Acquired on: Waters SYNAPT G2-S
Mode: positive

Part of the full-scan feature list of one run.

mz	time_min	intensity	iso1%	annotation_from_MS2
523.249	7.01	2.4e3	-
533.270	7.07	1.8e4	-
555.308	7.12	3.1e4	30
414.299	7.12	2.7e4	27
342.263	7.12	9.4e3	33
257.226	7.20	1.1e4	-
355.262	7.20	4.2e3	-
523.286	7.20	2.2e3	-
357.279	7.26	6.8e3	28
513.266	7.26	6.7e3	-
591.312	7.26	3.8e3	-
245.078	7.48	4.5e3	-
237.148	7.48	3.7e3	-
115.964	7.48	2.5e3	-
416.315	7.54	3.7e4	-
552.230	7.54	6.9e3	-
449.250	7.54	3.6e3	24
139.988	7.59	4.7e3	-
350.253	7.59	3.1e3	29
100.957	7.59	2.8e3	-
421.219	7.73	2.5e3	-
332.331	8.00	4.3e3	-
307.188	8.06	4.2e3	-
359.240	8.14	7.3e3	19
235.168	8.41	2.9e3	-
360.361	8.41	2.4e3	-
365.135	8.53	3.1e4	24
269.208	8.61	4.3e3	-
335.219	8.61	2.9e3	-
335.125	8.67	9.4e4	17
361.234	8.67	1.9e4	-
317.209	8.67	2.7e3	-
301.141	8.75	3.1e4	-
228.232	8.94	2.5e3	-
313.213	9.00	6.6e3	-
331.224	9.00	4.8e3	-
375.250	9.00	4.8e3	-
419.275	9.00	3.6e3	-
368.424	9.00	2.5e3	-
297.240	9.28	3.8e4	16
341.266	9.28	2.9e4	16
385.292	9.28	2.4e4	-
429.318	9.28	2.3e4	-
473.344	9.28	1.2e4	-
173.079	9.36	7.8e3	-
184.889	9.36	5.8e3	13
427.244	9.36	3.5e3	-
413.266	9.36	2.6e3	20
226.951	9.36	2.6e3	-
824.643	9.42	1.3e4	-
797.624	9.42	7.8e3	-
743.614	9.42	4.2e3	47
839.614	9.42	3.7e3	56
144.102	9.42	3.3e3	11
770.632	9.42	2.2e3	-
311.255	9.48	3.8e4	16
355.281	9.48	1.6e4	22
337.234	9.56	1.3e4	-
170.096	9.56	7.4e3	18
158.964	9.56	2.2e3	-
270.279	9.61	1.0e4	-
522.594	9.69	2.3e3	-
229.141	9.75	5.5e3	-
823.639	9.83	2.4e4	-
798.628	9.83	3.9e3	58
369.297	9.89	1.8e4	-
413.323	9.89	9.7e3	-
325.271	9.89	5.4e3	-
825.648	9.89	4.8e3	-
457.348	9.89	4.4e3	-
771.608	9.89	2.8e3	59
550.627	9.95	5.9e3	41
818.684	10.02	2.3e3	-
217.104	10.30	5.7e3	-
413.265	10.55	3.7e4	26
393.297	10.55	7.8e3	-
215.125	10.55	3.0e3	-
764.673	10.63	2.6e3	-	TG 44:2, C47H86O6 [M+NH4]+
125.083	10.63	2.2e3	-
849.655	10.69	1.1e4	-
338.341	10.82	6.7e3	-
802.660	10.96	2.4e3	-
311.126	11.02	2.2e3	-
441.296	11.10	2.9e3	-
684.201	11.62	5.6e3	-
685.201	11.62	4.5e3	61
610.182	11.76	1.3e4	55
355.069	11.76	4.3e3	-
341.017	11.90	3.3e3	-
281.051	11.90	2.7e3	26
821.650	11.90	2.4e3	-
801.656	11.95	4.6e3	-
383.330	11.95	3.3e3	25
273.167	11.95	3.0e3	-
770.633	11.95	2.9e3	40
429.087	11.95	2.6e3	-
357.146	12.03	2.2e3	27
663.451	12.36	1.2e4	-	Tris(2,4-di-tert-butylphenyl)phosphate, C42H63O4P [M+H]+
685.432	12.36	7.3e3	-
279.093	12.56	3.0e3	-
